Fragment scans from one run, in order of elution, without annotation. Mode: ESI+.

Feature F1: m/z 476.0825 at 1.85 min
169.9653 141
173.9612 99
187.9772 111
199.9765 84
254.0078 151
277.0009 65
296.0188 116
308.0185 463
324.0138 999
326.0294 64

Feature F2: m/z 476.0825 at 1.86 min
161.9615 80
169.9659 97
173.9614 124
199.9767 116
211.9768 91
254.0082 139
296.0180 89
308.0189 392
324.0136 999
326.0286 62

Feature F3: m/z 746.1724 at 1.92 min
131.0492 178
185.9611 108
201.9557 80
215.9716 255
233.9820 999
275.9920 244
294.0029 99
364.0267 93
378.0245 108
400.0459 88

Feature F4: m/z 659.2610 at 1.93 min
192.1020 98
230.0544 76
302.1385 59
313.0868 89
328.1180 42
330.1333 596
491.2179 42
521.2278 148
629.2479 209
659.2595 999

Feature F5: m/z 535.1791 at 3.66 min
82.9371 79
97.0289 81
177.0545 467
201.0546 116
265.2352 100
335.3536 100
335.3890 176
449.0686 78
506.2215 80
535.1782 999

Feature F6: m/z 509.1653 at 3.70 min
205.0682 337
309.0755 18
327.0837 151
337.0705 134
367.0794 21
509.1629 999

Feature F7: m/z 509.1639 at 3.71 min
205.0682 267
327.0836 108
335.4058 18
337.0690 22
371.1299 18
509.1633 999

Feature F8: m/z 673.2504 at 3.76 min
121.0652 84
131.0492 415
149.0597 150
335.3557 64
335.3921 51
345.1302 999
369.1154 71

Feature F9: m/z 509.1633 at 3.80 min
205.0683 273
271.0606 16
327.0834 144
337.0695 13
509.1625 999

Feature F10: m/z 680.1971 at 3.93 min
140.0681 999
230.0255 47
241.1842 46
328.1169 169
550.0991 54
634.1935 182
662.2006 55
680.1982 804

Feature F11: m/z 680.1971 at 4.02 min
140.0681 399
283.0836 45
325.1092 47
328.1172 276
506.1407 52
514.5240 43
634.1909 201
657.8010 42
680.1957 999

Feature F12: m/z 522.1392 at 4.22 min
87.0445 50
121.0283 22
131.0487 27
220.0956 24
249.0988 39
280.0605 118
298.0701 26
370.1284 75
436.1035 155
522.1390 999

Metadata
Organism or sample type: Vitex agnus-castus
Acquired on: Orbitrap Fusion
Setting: botanical garden, adult live plants
Material: stem
Data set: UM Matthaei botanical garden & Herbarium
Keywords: Plant peptides
